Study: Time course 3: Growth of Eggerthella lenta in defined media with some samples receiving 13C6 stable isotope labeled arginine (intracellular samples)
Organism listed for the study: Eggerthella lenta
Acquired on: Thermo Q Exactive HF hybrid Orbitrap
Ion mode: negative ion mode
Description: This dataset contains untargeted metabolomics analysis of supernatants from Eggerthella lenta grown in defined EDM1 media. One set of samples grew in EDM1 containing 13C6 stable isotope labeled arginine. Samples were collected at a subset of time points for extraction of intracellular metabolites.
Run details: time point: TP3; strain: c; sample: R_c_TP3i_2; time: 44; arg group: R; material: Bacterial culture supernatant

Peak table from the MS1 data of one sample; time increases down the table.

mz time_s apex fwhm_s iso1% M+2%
61.9974 202 4.1e4 7 - -
113.0077 202 3.1e4 24 - -
134.0142 203 4.5e4 5 - -
212.1330 203 2.2e4 33 - -
190.9778 203 2.1e4 36 - -
191.0005 203 2.0e4 162 - -
146.9714 203 1.7e4 8 - -
118.0047 203 1.4e4 40 - -
236.9009 203 1.2e4 47 - -
210.0595 203 1.2e4 46 - -
233.9833 203 1.2e4 4 - -
166.8917 203 1.2e4 53 - -
231.9973 204 1.5e4 52 - -
137.0357 206 1.1e5 9 8 -
93.0458 206 1.7e4 8 - -
173.0456 206 1.2e4 15 - -
89.0245 207 1.0e5 59 - -
133.0507 208 5.0e4 9 - -
163.8974 208 2.7e4 61 - -
212.0200 208 2.2e4 33 - -
113.9263 208 2.2e4 50 - -
324.8465 208 1.4e4 14 - -
248.8873 208 1.3e4 46 - -
66.0098 210 2.2e4 127 - -
89.0053 211 1.2e5 21 - -
91.0198 211 5.1e4 16 - -
113.0087 212 2.2e4 14 - -
134.0142 214 3.4e4 5 - -
134.8947 214 2.1e4 56 - -
222.9136 215 1.2e4 26 - -
219.9300 216 1.3e4 35 - -
91.0002 218 1.5e4 7 - -
101.9809 218 1.2e4 59 - -
85.9997 218 1.3e5 68 - -
146.9714 218 1.6e4 9 - -
146.9414 218 1.4e4 33 - -
263.9199 218 1.3e4 61 - -
231.8697 218 1.3e4 18 - -
270.9429 218 1.2e4 47 - -
118.0299 218 1.1e4 42 - -
121.9440 218 1.1e4 71 - -
223.9001 220 1.2e4 107 - -
192.9110 221 1.3e4 18 - -
61.9902 221 1.2e4 5 - -
187.8150 221 1.6e4 59 - -
128.0102 222 3.0e4 5 - -
91.0004 223 1.9e4 27 - -
117.0141 223 1.6e4 2 - -
214.8682 223 1.2e4 5 - -
190.9180 224 1.1e4 6 - -
311.9246 224 1.3e4 9 - -
231.8654 224 1.2e4 22 - -
216.9442 225 1.1e5 9 - -
73.0295 225 9.0e4 9 - -
206.9154 225 7.0e4 9 - -
99.0089 225 6.9e4 11 - -
201.9971 225 6.1e4 9 - -
199.8052 225 3.3e4 59 - -
185.0069 225 3.2e4 8 - -
241.8848 225 3.1e4 11 - -
257.9476 225 2.8e4 8 - -
112.9627 225 2.8e4 17 - -
279.8579 225 2.6e4 9 - -
208.9123 225 2.5e4 7 - -
269.9115 225 2.1e4 7 - -
243.8813 225 2.0e4 7 - -
199.9420 225 1.9e4 7 - -
258.8192 225 1.7e4 33 - -
172.9543 225 1.5e4 12 - -
357.8806 225 1.4e4 61 - -
257.0283 225 1.4e4 2 - -
229.9011 225 1.3e4 37 - -
231.9942 225 1.2e4 10 - -
222.8301 226 2.8e4 33 - -
161.0264 226 2.8e4 13 - -
296.9301 226 2.4e4 9 - -
212.0165 226 1.9e4 13 - -
298.9305 226 1.8e4 9 - -
218.9446 226 1.4e4 7 - -
288.9656 226 1.3e4 7 - -
161.9137 226 1.1e4 65 - -
277.8610 227 2.6e4 7 - -
117.0242 227 2.3e4 7 - -
379.8655 227 1.6e4 13 - -
112.9903 227 1.5e4 14 - -
259.8164 228 6.5e4 50 - -
233.9355 228 5.8e4 10 - -
174.9780 228 1.6e4 9 - -
364.8744 228 1.5e4 13 - -
261.9420 228 1.2e4 7 - -
282.8412 228 4.7e4 38 - -
143.0350 228 4.5e4 12 - -
317.8305 228 4.4e4 56 - -
214.9366 228 1.8e4 11 - -
299.8663 228 1.8e4 33 - -
253.8270 228 1.6e4 13 - -
284.9318 228 1.6e4 10 - -
98.9393 228 1.3e4 43 - -
194.8557 228 1.3e4 59 - -
62.9854 228 1.2e4 20 - -
189.9061 228 1.2e4 52 - -
157.8720 228 1.1e4 65 - -
195.8110 229 5.4e4 64 - -
284.8383 229 2.7e4 37 - -
256.8223 229 1.5e4 39 - -
142.9290 229 1.5e4 36 - -
85.9997 230 1.3e5 6 - -
135.0107 230 8.6e4 5 - -
224.8272 230 2.5e4 38 - -
189.0769 230 1.8e4 7 - -
89.0396 230 1.4e4 13 - -
261.8134 230 1.2e4 41 - -
163.9083 230 1.1e4 26 - -
89.0087 230 1.1e4 12 - -
293.1761 230 4.5e4 144 - -
99.0452 230 1.3e4 14 - -
135.0107 232 7.9e4 6 - -
197.8081 232 6.5e4 64 - -
297.8694 232 1.8e4 48 - -
246.9280 232 1.5e4 43 - -
167.8368 232 1.4e4 27 - -
196.8534 232 1.3e4 35 - -
122.0248 233 1.7e4 26 - -
89.0090 233 1.4e4 20 - -
194.9058 234 1.7e4 30 - -
169.8341 234 1.4e4 40 - -
190.9787 235 1.3e4 10 - -
139.8728 235 1.1e4 50 - -
114.0245 236 1.4e4 17 - -
221.8747 236 1.3e4 34 - -
90.9990 236 1.2e4 14 - -
115.0208 237 4.7e4 26 - -
351.8687 237 1.6e4 26 - -
229.9525 237 1.6e4 25 - -
214.0810 237 1.2e4 8 - -
85.9997 238 1.3e5 6 - -
171.9470 238 7.2e4 26 - -
185.0126 238 6.8e4 12 - -
188.9493 238 6.8e4 32 - -
219.8456 238 4.6e4 102 - -
144.9594 238 2.0e4 31 - -
205.9396 238 1.6e4 44 - -
339.2003 238 1.5e4 17 - -
231.9960 238 1.5e4 33 - -
268.9353 238 1.4e4 49 - -
112.9805 238 1.3e4 5 - -
168.9895 238 1.1e4 45 - -
137.9052 238 1.1e4 15 - -
178.9205 239 3.3e4 21 - -
221.8426 239 2.9e4 82 - -
125.8732 239 1.7e4 38 - -
185.9476 239 1.3e4 10 - -
215.8863 239 1.2e4 28 - -
300.9201 239 1.2e4 13 - -
145.0507 240 2.6e4 67 - -
213.8895 240 1.8e4 21 - -
101.0245 240 1.1e4 53 - -
311.1690 241 2.4e4 23 - -
261.8927 242 2.9e4 61 - -
299.9193 243 7.8e4 43 - -
174.0020 243 2.7e4 17 - -
333.8388 243 1.9e4 11 - -
85.9997 243 1.2e5 4 - -
90.0278 243 3.1e4 32 - -
140.0353 243 1.4e4 12 - -
335.8360 243 1.2e4 12 - -
114.0197 243 1.2e4 42 - -
325.1846 244 3.3e4 22 - -
294.8967 244 2.4e4 48 - -
157.0119 244 2.4e4 29 - -
164.0354 244 1.2e4 14 - -
85.9997 247 1.2e5 3 - -
197.9633 247 4.9e4 73 - -
263.8897 247 2.3e4 39 - -
102.9334 247 1.2e4 22 - -
265.8774 248 8.6e4 74 - -
113.0076 248 3.9e4 12 - -
291.2002 248 1.8e4 12 - -
190.9496 248 1.1e4 30 - -
100.9610 249 2.7e4 22 - -
277.1845 249 2.3e4 12 - -
498.7846 250 1.5e4 57 - -
269.8453 250 1.1e4 15 - -
112.9627 252 3.5e4 6 - -
190.9248 252 2.5e4 8 - -
190.8783 252 1.9e4 13 - -
356.8295 252 1.6e4 94 - -
85.9997 252 1.3e5 76 - -
78.9189 252 4.4e4 8 - -
206.7893 252 4.1e4 8 - -
326.0369 252 2.0e4 88 - -
208.7865 252 2.0e4 8 - -
301.7695 252 1.8e4 8 - -
305.0130 252 1.6e4 13 - -
305.2158 252 1.3e4 15 - -
102.9335 252 1.2e4 7 - -
233.8084 253 1.6e5 8 - -
178.8154 253 1.3e5 9 - -
258.8296 253 9.7e4 7 - -
260.8276 253 8.5e4 7 - -
176.8174 253 8.2e4 9 - -
180.8130 253 6.5e4 8 - -
146.9414 253 1.6e4 27 - -
182.8106 253 1.4e4 9 - -
224.7631 253 1.2e4 6 - -
231.8106 254 1.3e5 8 - -
80.9169 254 5.0e4 8 - -
204.7916 254 3.0e4 9 - -
222.7650 254 2.1e4 6 - -
226.9966 255 1.4e4 10 - -
354.0318 255 1.4e4 17 - -
254.0156 255 6.3e4 10 - -
329.1909 255 2.1e4 23 - -
217.8656 256 2.3e4 56 - -
165.0193 256 1.6e4 30 - -
251.0596 256 1.5e4 50 - -
246.8645 256 1.3e4 38 - -
101.0245 256 1.2e4 30 - -
294.1797 256 1.2e4 66 - -
190.9184 257 1.4e4 4 - -
212.0634 257 1.2e4 5 - -
159.0664 258 1.2e4 40 - -
113.0088 259 2.6e4 7 - -
187.9103 259 1.8e4 7 - -
189.9077 259 1.1e4 5 - -
119.0170 260 1.1e4 24 - -
292.8965 261 9.1e4 60 - -
140.9861 261 5.7e4 18 - -
90.9883 262 5.1e4 6 - -
112.9645 262 3.1e4 20 - -
148.9390 262 2.5e4 55 - -
166.8918 262 2.5e4 14 - -
91.0003 262 2.1e4 19 - -
302.8989 262 1.7e4 54 - -
188.8878 262 1.4e4 114 - -
385.8735 262 1.2e4 6 - -
447.1349 262 5.6e4 5 21 -
190.9248 262 3.7e4 7 - -
187.8128 262 2.1e4 18 - -
146.9053 262 2.0e4 18 - -
194.0824 262 1.6e4 103 - -
102.9336 262 1.6e4 13 - -
186.1137 262 1.2e4 70 - -
148.9428 263 1.6e4 12 - -
352.8816 263 1.4e4 25 - -
296.8921 263 1.2e4 37 - -
241.9661 264 2.1e4 10 - -
216.8839 264 1.5e4 10 - -
212.0634 264 1.4e4 6 - -
216.9355 264 1.2e4 28 - -
146.9320 264 1.2e4 6 - -
405.8321 264 1.1e4 16 - -
241.8936 264 2.1e4 7 - -
237.8864 264 1.1e4 35 - -
342.8532 265 1.1e4 81 - -
146.9704 266 1.9e4 9 - -
90.9873 267 5.8e4 10 - -
214.8206 267 3.3e4 10 - -
190.8786 267 2.5e4 14 - -
352.8531 267 2.2e4 66 - -
146.9701 267 1.8e4 33 - -
193.9269 267 1.3e4 56 - -
135.0107 267 7.0e4 32 - -
213.9168 267 4.1e4 42 - -
93.0080 267 4.1e4 363 - -
214.8681 267 2.2e4 75 - -
241.8282 267 1.9e4 14 - -
189.8092 267 1.3e4 14 - -
210.8842 267 1.2e4 27 - -
74.0248 267 1.1e4 12 - -
212.0864 267 1.1e4 8 - -
103.9202 269 4.7e4 10 - -
184.9150 269 1.5e4 52 - -
232.7641 269 1.4e4 24 - -
241.9141 269 1.7e4 39 - -
214.9400 270 2.8e4 5 - -
190.9786 270 2.4e4 5 - -
212.1341 270 1.8e4 5 - -
91.0203 271 4.5e4 5 - -
61.9976 271 4.1e4 5 - -
215.0744 271 1.1e4 62 - -
237.9306 272 2.0e4 28 - -
100.9050 272 1.2e4 30 - -
150.9163 272 1.2e4 62 - -
135.0106 272 6.0e4 4 - -
146.9414 272 1.6e4 6 - -
103.0037 272 1.5e4 29 - -
486.7669 272 1.2e4 21 - -
215.0100 272 1.1e4 11 - -
61.9971 273 5.1e4 19 - -
190.9764 273 3.1e4 29 - -
244.8971 273 2.9e4 42 - -
146.9717 273 2.6e4 26 - -
267.8745 273 2.5e4 71 - -
212.1317 273 2.5e4 69 - -
171.0664 274 1.2e5 7 10 -
377.1358 274 1.8e4 4 - -
256.8935 274 1.4e4 80 - -
135.0106 275 6.3e4 3 - -
127.0765 275 1.5e4 7 - -
245.9030 275 1.5e4 46 - -
184.8899 275 1.3e4 64 - -
187.8887 275 1.4e4 78 - -
170.8842 276 8.9e4 73 - -
147.9420 276 3.4e4 78 - -
137.9052 276 1.6e4 69 - -
60.4761 276 1.6e4 58 - -
216.8725 276 1.5e4 8 - -
196.9219 276 1.4e4 47 - -
383.8480 276 1.2e4 8 - -
216.9360 276 1.1e4 25 - -
247.8925 277 3.8e4 48 - -
231.8709 277 1.5e4 88 - -
157.8719 277 1.2e4 86 - -
62.9854 277 1.2e4 41 - -
188.8948 278 3.5e4 58 - -
182.9194 278 3.0e4 46 - -
60.4751 278 2.1e4 45 - -
193.9108 278 1.3e4 28 - -
165.9293 278 1.3e4 23 - -
146.9235 278 1.5e5 57 - -
115.9207 278 1.2e5 18 - -
213.8834 278 9.2e4 83 25 90
235.0825 278 8.9e4 5 - -
226.9092 278 8.9e4 58 - -
122.8941 278 8.8e4 86 - -
135.0107 278 6.8e4 12 - -
112.9889 278 3.3e4 7 - -
205.9234 278 2.2e4 74 - -
298.0781 278 2.1e4 5 - -
210.8675 278 1.4e4 95 - -
138.0197 278 1.3e4 9 - -
235.9934 278 1.2e4 39 - -
150.9345 278 1.2e4 12 - -
110.0248 278 1.2e4 35 - -
186.8977 279 9.8e4 83 - -
185.8959 279 2.9e4 46 - -
104.9280 279 2.2e4 15 - -
187.8710 279 1.2e4 11 - -
187.9081 280 2.4e4 47 - -
199.0284 280 1.3e4 6 - -
338.8593 280 4.6e4 71 - -
61.9976 280 4.4e4 7 - -
324.8464 280 2.6e4 39 - -
149.9132 280 2.3e4 45 - -
113.0084 280 2.3e4 7 - -
146.9063 280 2.3e4 24 - -
215.0744 280 1.3e4 21 - -
193.9322 280 1.1e4 19 - -
124.8911 281 3.1e4 40 - -
100.9535 281 2.8e4 4 - -
370.8395 281 2.2e4 40 - -
190.9385 281 1.7e4 18 - -
61.9904 281 1.3e4 8 - -
305.8610 281 1.2e4 44 - -
103.9202 282 5.2e4 18 - -
87.9254 282 2.6e4 61 - -
185.0126 282 2.6e4 5 - -
190.8784 282 2.5e4 7 - -
163.9083 282 1.3e4 35 - -
345.8199 282 1.3e4 33 - -
180.9191 283 4.6e4 67 - -
275.9061 283 4.2e4 107 - -
116.0255 283 3.3e4 227 - -
218.8763 283 3.0e4 138 - -
357.8264 283 2.0e4 31 - -
190.9381 283 1.8e4 16 - -
292.8702 283 1.5e4 119 - -
499.7803 283 1.2e4 21 - -
201.9833 283 1.2e4 44 - -
228.9047 283 3.7e4 57 - -
222.9136 283 2.7e4 52 - -
211.9147 284 1.7e4 56 - -
146.9688 285 1.3e4 8 - -
353.8491 286 3.9e4 76 - -
212.1294 286 1.7e4 14 - -
246.8953 286 1.3e4 34 - -
390.8380 286 1.3e4 51 - -
140.9860 287 4.5e4 3 - -
146.9697 287 1.9e4 10 - -
214.9356 288 2.7e4 11 - -
91.0000 288 1.8e4 12 - -
100.9050 288 1.5e4 8 - -
285.9088 289 6.0e4 219 - -
219.9300 289 1.9e4 50 - -
135.0313 289 1.4e4 4 - -
360.8817 289 1.3e4 24 - -
144.9433 290 1.0e5 90 - -
161.8847 290 2.6e4 52 - -
190.9193 290 1.5e4 8 - -
178.9160 290 1.5e4 62 - -
372.8398 290 1.3e4 52 - -
214.0811 290 1.3e4 62 - -
285.1264 290 1.2e4 3 - -
105.9695 290 1.1e4 25 - -
145.9418 291 1.1e5 81 - -
90.9880 291 5.6e4 4 - -
61.9795 291 4.5e4 5 - -
214.8238 291 3.2e4 23 - -
190.8813 291 3.1e4 23 - -
